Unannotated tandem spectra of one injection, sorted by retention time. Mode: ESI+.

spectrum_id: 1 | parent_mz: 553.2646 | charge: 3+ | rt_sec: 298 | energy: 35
mz|rel. int.
821.030|98
747.124|149
733.067|209
701.548|277
691.364|174
690.523|999
681.836|250
677.451|104
676.563|356
636.983|105
632.044|661
622.410|144
621.669|165
575.484|335
547.514|140
541.921|433
538.403|249
533.619|293
532.180|233
529.498|167
527.631|126
489.465|142
481.386|279
467.991|136
460.553|98
457.054|202
451.405|185
425.950|267
$$$$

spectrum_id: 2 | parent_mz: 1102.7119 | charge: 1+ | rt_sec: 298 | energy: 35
mz|rel. int.
1084.589|450
1083.700|52
1074.381|44
1044.235|162
989.291|91
971.415|62
893.338|79
892.407|113
666.268|999
665.218|824
648.366|336
647.384|237
608.365|81
607.487|53
606.753|41
535.924|44
487.129|47
486.199|151
485.227|138
339.305|69
$$$$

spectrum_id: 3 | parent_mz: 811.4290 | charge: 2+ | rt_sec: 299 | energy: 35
mz|rel. int.
1222.576|90
1166.543|45
1165.556|129
1164.583|81
1066.512|47
995.352|40
794.092|43
793.364|76
788.519|162
736.925|999
728.105|67
722.769|75
680.962|110
680.230|393
666.199|94
$$$$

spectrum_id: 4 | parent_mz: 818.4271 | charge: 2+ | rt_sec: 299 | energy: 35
mz|rel. int.
1359.652|56
1358.575|92
1222.659|78
1221.521|152
1165.578|191
1164.458|373
1066.462|67
1065.412|176
995.419|56
994.369|115
801.834|52
801.033|163
786.608|999
777.982|557
744.436|133
743.295|44
736.531|852
727.576|63
722.575|150
699.146|43
688.424|43
687.777|72
679.974|468
666.063|250
571.320|54
472.309|72
442.018|47
$$$$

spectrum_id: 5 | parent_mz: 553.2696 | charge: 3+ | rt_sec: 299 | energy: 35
mz|rel. int.
820.878|76
733.110|216
701.997|106
701.323|127
691.430|102
690.572|999
682.593|81
681.557|77
677.295|91
676.486|220
668.361|95
631.893|426
622.389|95
621.736|100
608.081|85
575.553|160
547.476|194
541.982|329
539.470|77
538.408|170
534.043|99
533.350|179
532.224|207
489.619|99
481.075|86
473.751|80
466.254|86
457.183|210
$$$$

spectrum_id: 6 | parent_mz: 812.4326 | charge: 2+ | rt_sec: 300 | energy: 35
mz|rel. int.
1224.520|78
1223.551|66
1167.529|142
1166.507|143
1165.635|102
1164.707|45
1068.481|47
1067.569|78
1066.513|62
995.548|51
803.138|52
795.452|59
794.586|124
789.335|307
738.454|205
737.823|999
737.041|606
728.631|49
723.886|158
722.867|90
681.917|90
681.316|357
680.470|477
667.500|84
666.707|145
$$$$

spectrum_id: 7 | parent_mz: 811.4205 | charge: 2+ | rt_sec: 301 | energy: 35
mz|rel. int.
1222.527|85
1166.522|64
1165.520|205
1164.503|98
1066.534|67
1065.495|71
995.342|48
802.175|65
794.007|69
793.353|72
788.518|200
737.497|436
736.777|999
727.772|44
722.994|185
680.450|679
666.364|186
$$$$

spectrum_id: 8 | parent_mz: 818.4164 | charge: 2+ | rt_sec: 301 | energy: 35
mz|rel. int.
1359.544|57
1358.565|52
1222.540|74
1221.437|161
1165.647|159
1164.495|383
1066.350|65
1065.424|140
995.569|42
994.443|104
801.036|193
786.596|999
778.447|133
777.805|374
744.592|134
736.975|170
736.291|510
722.334|82
688.176|70
680.023|621
666.491|65
665.754|106
642.359|68
571.271|45
472.242|62
441.922|41
439.915|44
308.209|40
$$$$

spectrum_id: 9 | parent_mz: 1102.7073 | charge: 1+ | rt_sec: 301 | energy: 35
mz|rel. int.
1084.560|466
1083.933|64
1074.500|49
1044.506|137
1043.758|67
989.543|54
971.667|46
893.271|82
892.444|106
891.828|41
860.319|53
666.302|999
665.267|760
648.365|245
647.283|235
608.378|88
607.258|95
536.310|45
504.378|46
487.152|91
486.201|201
485.285|193
339.092|66
$$$$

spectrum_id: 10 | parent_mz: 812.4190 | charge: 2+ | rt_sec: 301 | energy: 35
mz|rel. int.
1224.532|57
1223.645|62
1167.517|128
1166.573|171
1165.418|113
1067.433|53
1066.457|58
802.897|46
794.818|135
794.084|44
789.408|352
737.958|999
737.103|682
729.149|91
728.130|52
723.844|148
723.106|68
681.444|470
680.608|361
667.520|108
666.681|128
$$$$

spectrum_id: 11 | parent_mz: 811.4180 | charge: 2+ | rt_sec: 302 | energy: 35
mz|rel. int.
1223.382|44
1222.518|61
1221.481|44
1166.584|76
1165.559|158
1164.671|70
1066.594|90
802.136|62
794.023|76
788.522|235
737.461|353
736.746|999
728.027|72
723.550|45
722.777|131
681.033|133
680.255|431
666.372|159
$$$$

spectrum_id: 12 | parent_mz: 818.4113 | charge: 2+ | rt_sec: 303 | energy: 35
mz|rel. int.
1359.656|41
1358.567|72
1222.546|74
1221.452|120
1165.643|142
1164.543|465
1066.531|57
1065.438|173
994.423|100
808.357|46
801.077|230
786.545|999
777.964|595
744.568|146
743.818|41
736.439|715
727.534|50
722.378|85
687.924|92
679.996|593
665.840|142
571.271|62
472.256|101
442.059|57
439.898|51
$$$$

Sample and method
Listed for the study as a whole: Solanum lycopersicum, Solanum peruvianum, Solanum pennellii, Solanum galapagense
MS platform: LTQ-FT (Thermo Fisher Scientific)
This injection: tissue: fruit; cultivar: LA1408; organism: Solanum galapagense
Project: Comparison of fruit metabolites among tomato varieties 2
